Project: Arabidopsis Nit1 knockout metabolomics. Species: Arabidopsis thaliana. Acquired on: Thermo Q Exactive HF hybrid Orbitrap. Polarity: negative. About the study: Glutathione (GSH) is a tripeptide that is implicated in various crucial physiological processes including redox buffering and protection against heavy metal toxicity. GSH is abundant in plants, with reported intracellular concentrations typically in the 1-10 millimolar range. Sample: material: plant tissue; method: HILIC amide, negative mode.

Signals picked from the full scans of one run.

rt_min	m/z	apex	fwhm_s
4.79	222.077	1.7e6	7
4.79	353.858	8.2e5	8
4.79	283.086	6.5e5	2
4.79	315.885	6.4e5	8
4.79	289.068	5.9e5	5
4.79	74.990	4.5e5	6
4.79	317.882	4.3e5	8
4.79	195.033	3.2e5	6
4.80	122.975	3.8e6	8
4.80	145.013	2.6e6	2
4.80	243.062	1.5e6	5
4.80	312.095	8.6e5	5
4.80	345.119	4.8e5	7
4.80	393.177	3.0e5	4
4.80	71.013	3.2e6	3
4.80	101.023	1.5e6	4
4.80	83.013	1.5e6	5
4.80	379.069	1.3e6	4
4.80	304.068	1.2e6	7
4.80	197.056	8.3e5	4
4.80	327.130	8.2e5	6
4.80	100.011	7.1e5	10
4.80	306.058	3.9e5	4
4.80	279.039	3.6e5	4
4.80	378.073	3.5e5	4
4.80	164.001	3.0e5	4
4.81	179.055	6.3e5	8
4.82	103.002	2.9e6	6
4.83	71.012	3.1e6	2
4.83	245.007	4.9e5	7
4.83	146.965	3.7e5	7
4.83	119.034	3.6e5	7
4.83	61.996	2.9e5	6
4.83	214.880	6.5e5	11
4.83	189.857	5.8e5	10
4.83	379.125	5.0e5	6
4.84	149.045	3.9e5	7
4.86	101.023	1.2e6	8
4.86	145.013	2.3e6	8
4.86	132.867	2.0e6	5
4.86	134.864	1.4e6	7
4.86	83.013	1.2e6	12
4.86	197.807	1.0e6	4
4.86	147.065	9.8e5	18
4.86	381.083	8.1e5	10
4.86	195.810	7.7e5	4
4.86	444.137	6.7e5	2
4.86	136.862	6.4e5	7
4.86	199.804	4.5e5	7
4.86	587.155	4.0e5	5
4.86	158.045	3.7e5	30
4.86	395.192	3.2e5	4
4.86	325.150	3.1e5	7
4.86	389.124	3.0e5	5
4.86	179.038	3.0e5	30
4.86	331.104	2.8e5	6
4.87	433.208	1.0e6	9
4.87	614.173	6.3e5	5
4.87	139.006	5.6e5	3
4.87	449.203	4.3e5	4
4.87	335.135	3.5e5	4
4.89	311.135	3.6e6	7
4.89	551.178	2.4e6	4
4.89	369.177	5.2e5	7
4.90	103.002	2.0e6	5
4.93	429.068	4.0e6	4
4.93	577.157	3.4e6	3
4.93	115.002	2.8e6	5
4.93	640.153	7.4e5	3
4.93	352.104	7.2e5	10
4.93	100.932	6.6e5	5
4.93	581.189	4.6e5	3
4.93	623.163	3.1e5	3
4.93	219.029	3.1e5	4
4.93	324.109	2.8e5	6
4.94	239.077	4.9e6	5
4.94	427.052	3.4e5	4
4.94	767.169	3.1e5	3
4.95	139.006	3.4e5	2
4.96	89.023	4.8e6	2
4.96	416.106	2.7e6	4
4.96	469.081	1.1e6	3
4.96	100.932	6.3e5	11
4.97	161.008	3.5e6	4
4.97	224.023	2.2e6	7
4.97	281.070	1.0e6	2
4.97	288.930	4.1e5	4
4.97	197.012	3.8e5	2
4.97	165.076	3.2e5	5
4.98	71.013	2.5e6	2
4.98	103.003	1.3e6	2
4.98	381.032	1.0e6	5
4.98	139.006	9.4e5	3
4.98	329.019	7.3e5	2
4.98	414.035	6.9e5	3
4.98	430.121	5.9e5	2
4.98	321.100	3.8e5	4
4.98	331.034	3.0e5	3
4.98	89.023	4.5e6	3
4.98	351.981	6.3e5	3
5.00	324.945	4.1e5	4
5.00	71.013	2.2e6	1
5.00	335.986	6.2e5	5
5.00	341.996	3.9e5	4
5.01	112.987	3.4e6	4
5.01	194.103	2.4e6	4
5.02	111.008	4.4e6	3
5.02	309.119	5.0e5	6
5.02	291.072	4.2e5	10
5.02	96.959	3.8e5	1
5.02	173.045	3.4e5	11
5.02	119.027	3.1e5	3
5.03	89.023	1.4e6	5
5.04	197.807	1.5e6	3
5.04	195.810	1.1e6	3
5.05	341.145	8.7e5	7
5.05	400.173	3.4e5	6
5.05	287.035	3.1e5	5
5.06	111.008	4.3e6	7
5.06	112.987	3.4e6	7
5.06	551.178	2.7e6	4
5.06	181.013	2.3e6	4
5.06	145.013	1.6e6	4
5.06	614.174	8.0e5	3
5.06	224.005	5.5e5	12
5.06	214.996	5.0e5	7
5.06	355.103	4.9e5	5
5.06	587.154	3.4e5	3
5.06	389.124	2.8e5	5
5.06	367.063	2.8e5	4
5.06	242.015	7.0e5	11
5.06	136.862	5.1e5	11
5.06	457.208	4.8e5	4
5.06	75.007	4.7e5	2
5.07	411.203	6.5e5	3
5.07	184.061	5.1e5	7
5.07	205.994	3.1e5	11
5.08	132.867	1.9e6	8
5.08	134.864	1.3e6	8
5.08	581.189	5.3e5	5
5.08	72.992	4.8e5	17
5.08	146.965	4.6e5	5
5.08	339.072	3.2e5	5
5.09	103.002	2.0e6	5
5.09	241.899	5.2e5	12
5.10	87.007	4.0e6	2
5.10	243.899	3.1e5	6
5.10	399.170	1.9e6	6
5.10	354.096	1.1e6	4
5.10	75.007	1.0e6	3
5.10	356.093	3.5e5	4
5.11	103.003	2.0e6	3
5.11	381.115	1.3e6	5
5.11	277.020	1.1e6	5
5.11	422.131	4.0e5	4
5.12	156.066	2.5e6	6
5.12	577.157	2.4e6	3
5.12	318.120	1.9e6	5
5.12	145.013	1.2e6	10
5.12	640.153	7.5e5	4
5.12	89.023	5.6e5	10
5.12	379.125	3.9e5	6
5.12	353.109	3.4e5	5
5.13	406.136	7.5e5	3
5.13	96.959	5.0e5	1
5.13	114.055	6.0e5	6
5.14	297.119	3.1e6	5
5.14	261.025	1.9e6	6
5.15	214.880	1.5e6	19
5.15	216.877	5.3e5	19
5.15	319.031	3.9e5	5
5.16	111.008	2.9e6	3
5.16	112.987	2.1e6	2
5.17	96.959	2.5e6	4
5.17	189.857	1.4e6	17
5.17	465.092	2.9e5	3
5.18	85.028	9.8e5	3
5.19	165.076	4.7e5	9
5.19	355.855	2.9e5	9
5.19	132.867	1.0e6	4
5.20	96.959	1.5e6	2
5.20	281.070	5.5e5	6
5.21	239.077	1.2e6	5
5.22	487.125	1.3e6	3
5.22	208.028	9.3e5	3
5.22	311.135	6.9e5	6
5.22	301.020	1.8e6	5
5.22	457.208	7.9e5	3
5.22	115.002	6.9e5	7
5.22	209.066	4.1e5	8
5.22	311.099	3.1e5	5
5.23	111.008	2.6e6	6
5.24	322.093	1.5e6	6
5.24	421.042	3.9e5	3
5.25	189.003	3.8e5	6
5.25	96.959	2.3e6	1
5.27	91.003	1.6e6	3
5.28	119.266	1.6e6	3
5.28	315.885	1.2e6	11
5.28	119.269	8.4e5	3
5.28	100.932	7.9e5	8
5.28	241.002	6.7e5	2
5.28	315.012	6.3e5	2
5.28	320.959	4.7e5	3
5.28	95.951	4.4e5	4
5.28	446.046	4.1e5	3
5.28	164.835	3.8e5	11
5.28	379.943	3.7e5	2
5.28	194.927	3.2e5	2
5.28	119.517	3.2e5	3
5.28	557.022	3.8e6	2
5.28	99.008	3.0e6	3
5.28	299.985	2.2e6	2
5.28	395.192	1.2e6	6
5.28	160.841	1.2e6	11
5.28	162.838	1.0e6	11
5.28	317.882	6.9e5	11
5.28	134.894	2.9e5	11
5.28	575.033	2.8e5	2
5.29	187.860	2.1e6	17
5.29	475.146	3.5e5	3
5.29	185.017	2.8e5	4
5.31	197.807	2.3e6	3
5.31	195.810	2.0e6	3
5.31	96.959	1.6e6	4
5.31	347.026	1.4e6	8
5.31	199.804	1.1e6	3
5.31	351.861	1.1e6	13
5.31	302.088	7.8e5	3
5.32	554.347	1.0e6	3
5.35	100.932	5.7e5	3
5.35	327.109	8.3e5	4
5.35	87.007	8.1e5	6
5.35	243.899	3.0e5	6
5.36	71.013	1.1e6	6
5.37	111.008	2.4e6	6
5.37	481.121	1.9e6	3
5.37	292.083	1.2e6	2
5.37	132.867	9.0e5	6
5.37	447.187	5.2e5	2
5.37	83.013	4.5e5	9
5.37	175.024	4.3e5	9
5.37	365.036	4.2e5	8
5.37	457.208	3.2e5	3
5.37	189.003	3.0e5	4
5.38	475.172	4.7e5	3
5.38	133.013	3.7e5	2
5.38	311.135	3.7e5	5
5.39	400.074	6.4e5	3
5.40	325.114	1.5e6	4
5.41	207.029	3.0e6	3
5.41	100.932	5.5e5	4
5.41	194.049	4.7e5	3
5.41	170.996	4.3e5	3
5.41	492.104	3.6e5	2
5.42	441.144	7.2e5	3
5.42	363.074	5.9e5	4
5.42	248.080	3.2e5	8
5.45	99.008	1.9e6	5
5.45	115.002	1.8e6	5
5.45	179.071	1.1e6	5
5.45	132.867	8.7e5	6
5.45	437.040	5.6e5	4
5.45	133.011	3.3e5	7
5.45	189.033	3.0e5	6
5.46	341.077	4.4e6	5
5.46	164.047	7.9e5	4
5.46	120.016	6.0e5	3
5.46	120.019	3.5e5	3
5.47	560.021	5.4e5	2
5.47	419.029	4.9e5	3
5.47	149.023	1.1e6	4
5.47	385.154	4.6e5	4
5.47	85.019	3.1e5	5
5.48	297.119	3.2e6	5
5.48	84.768	1.7e6	5
5.48	84.769	9.3e5	5
5.48	531.099	5.7e5	5
5.49	307.084	3.5e6	3
5.49	306.088	8.9e5	4
5.49	438.998	6.4e5	5
5.49	319.094	6.1e5	6
5.50	151.025	8.6e5	4
5.50	502.015	3.6e5	2
5.51	97.003	1.8e6	1
5.51	514.019	1.7e6	3
5.51	108.515	9.1e5	4
5.51	108.518	4.5e5	4
5.54	100.932	9.3e5	8
5.54	134.894	4.9e5	2
5.54	326.109	3.6e5	3
5.55	236.005	3.5e6	13
5.55	645.258	1.8e6	2
5.55	158.033	1.6e6	4
5.55	111.008	1.4e6	10
5.55	315.081	1.1e6	3
5.55	613.237	1.1e6	2
5.55	140.009	1.1e6	4
5.55	147.065	1.1e6	6
5.55	365.124	1.0e6	3
5.55	116.927	9.2e5	4
5.55	457.208	8.0e5	2
5.55	237.040	7.6e5	4
5.55	372.115	6.5e5	3
5.55	337.063	6.4e5	2
5.55	221.066	6.1e5	2
5.55	338.089	6.0e5	5
5.55	121.028	5.9e5	7
5.55	225.024	5.9e5	3
5.55	256.020	5.5e5	13
5.55	353.037	5.3e5	2
5.55	113.023	4.8e5	4
5.55	325.114	4.4e5	6
5.55	161.045	4.4e5	4
5.55	518.188	4.1e5	3
5.55	147.029	3.8e5	11
5.55	267.072	3.6e5	2
5.55	287.077	3.4e5	4
5.55	355.125	3.4e5	4
5.55	218.045	3.4e5	2
5.55	403.161	3.0e5	4
5.55	478.068	3.0e5	3
5.55	149.045	2.8e5	3
5.56	91.002	1.8e6	4
5.56	193.013	1.0e6	3
5.56	101.023	6.9e5	8
5.56	103.002	5.5e5	10
5.56	83.013	3.1e5	15
5.56	72.992	2.9e5	8
5.57	220.032	1.3e6	3
5.57	85.028	5.9e5	3
5.57	115.003	5.6e5	2
5.57	242.015	3.0e5	12
5.57	195.010	2.8e5	3
5.57	405.177	1.9e6	2
5.58	275.152	1.4e6	5
5.60	356.084	4.1e6	5
5.60	129.018	2.9e6	10
5.60	255.019	1.8e6	13
5.60	111.008	1.4e6	8
5.60	175.024	1.0e6	9
5.60	71.012	7.5e5	8
5.60	315.109	7.0e5	5
5.60	146.965	4.6e5	8
5.60	378.104	4.5e5	4
5.60	331.062	4.2e5	6
5.60	100.003	3.5e5	11
5.61	347.026	6.9e5	9
5.61	435.056	3.7e5	2
5.61	112.984	3.5e5	14
5.62	534.139	6.0e5	3
5.62	208.985	3.0e5	12
5.62	562.161	2.9e5	3
5.63	99.008	2.7e6	12
5.63	339.093	2.5e6	5
5.63	191.019	2.2e6	11
5.63	329.065	1.6e6	5
5.63	132.867	1.2e6	3
5.63	293.088	1.0e6	5
5.63	192.033	8.0e5	7
5.63	115.002	7.9e5	7
5.63	134.864	7.4e5	10
5.63	299.090	7.0e5	4
5.63	535.146	5.1e5	4
5.63	195.810	4.0e5	4
5.63	633.168	3.4e5	4
5.63	474.148	3.4e5	3
5.63	199.804	3.3e5	3
5.63	136.862	3.2e5	9
5.64	489.152	2.4e6	3
5.64	326.109	5.9e5	4
5.64	351.166	3.3e5	3
5.64	132.867	7.6e5	4
5.64	209.066	4.8e5	6
5.65	214.880	9.8e5	7
5.65	243.899	3.3e5	3
5.65	216.877	3.1e5	6
5.66	241.899	1.4e6	4
5.66	133.049	6.3e5	5
5.67	464.278	1.1e6	4
5.67	451.219	4.5e5	5
5.67	408.043	4.5e5	2
5.67	471.208	4.3e5	4
5.67	228.993	3.7e6	12
5.67	544.168	2.9e6	2
5.67	508.099	2.3e6	2
5.67	341.124	2.2e6	3
5.67	561.158	1.3e6	2
5.67	498.162	5.3e5	2
5.67	309.062	3.5e5	3
5.67	344.027	3.4e5	4
5.67	510.074	3.0e5	3
5.67	565.193	3.0e5	2
5.68	91.002	1.8e6	8
5.68	101.023	5.2e5	4
5.69	407.110	8.3e5	3
5.69	427.197	5.1e5	4
5.70	457.208	2.3e6	3
5.70	411.203	1.9e6	3
5.70	473.203	1.0e6	5
